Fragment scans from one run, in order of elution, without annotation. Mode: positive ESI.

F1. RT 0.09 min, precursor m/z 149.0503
intense (over 50%) | 105.028
moderate (15 to 50%) | 96.991 104.930 122.013 132.929 147.000

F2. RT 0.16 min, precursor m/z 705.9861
intense (over 50%) | 644.010
faint (up to 15%) | 324.824 481.905 584.014 588.674 603.028 612.814 620.771 645.016 645.963 647.742 685.966 705.985

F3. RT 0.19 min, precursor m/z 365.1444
intense (over 50%) | 84.003 149.990 243.997 290.976 301.013 304.847 305.085 323.011 341.021 342.975 344.913 350.929 351.019 351.044

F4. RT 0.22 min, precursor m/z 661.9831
intense (over 50%) | 659.982
moderate (15 to 50%) | 661.986
faint (up to 15%) | 325.050 332.231 353.097 407.125 439.991 511.034 514.969 523.539 555.567 569.155 569.968 571.715

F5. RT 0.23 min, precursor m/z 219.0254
intense (over 50%) | 219.026
moderate (15 to 50%) | 140.020 143.027 148.057 156.061 159.012 160.064 160.090 162.070 172.096 175.035 200.091 201.081 209.046

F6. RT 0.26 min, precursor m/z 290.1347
intense (over 50%) | 290.134
moderate (15 to 50%) | 191.039
faint (up to 15%) | 90.051 98.970 140.035 164.051 166.072 174.955 226.117 243.019 259.080 273.132 274.103 288.147

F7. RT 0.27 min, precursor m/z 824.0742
intense (over 50%) | 203.053 644.009
faint (up to 15%) | 244.079 271.220 273.961 288.097 365.115 413.080 597.012 624.026 632.037 642.564 645.018 733.510

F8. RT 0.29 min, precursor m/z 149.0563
intense (over 50%) | 149.058
moderate (15 to 50%) | 130.047
faint (up to 15%) | 78.991 84.041 84.942 88.035 102.052 111.020 116.974 119.012 128.017 133.029 134.990 137.024

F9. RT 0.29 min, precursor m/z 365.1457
intense (over 50%) | 169.043 177.952 195.105 199.057 217.079 254.958 316.901 317.102 335.057 363.215

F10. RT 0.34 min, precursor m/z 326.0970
intense (over 50%) | 326.098
faint (up to 15%) | 134.997 145.055 163.054 165.049 183.953 238.892 250.080 255.008 255.031 255.069 278.059 291.889 297.085

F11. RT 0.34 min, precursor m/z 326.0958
intense (over 50%) | 326.097
faint (up to 15%) | 141.093 164.929 165.075 182.021 191.050 200.102 221.107 223.027 225.061 236.906 274.007 289.091 324.146

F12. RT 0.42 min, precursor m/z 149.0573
intense (over 50%) | 149.058
faint (up to 15%) | 104.972 105.027 106.031 121.021 128.018 129.026 132.003 135.024 135.040

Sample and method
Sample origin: Homo sapiens
MS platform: maXis
Study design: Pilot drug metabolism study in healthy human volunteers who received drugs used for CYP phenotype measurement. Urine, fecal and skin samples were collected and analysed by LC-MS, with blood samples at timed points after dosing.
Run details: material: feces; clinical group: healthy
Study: DrugMetabolism
Tags: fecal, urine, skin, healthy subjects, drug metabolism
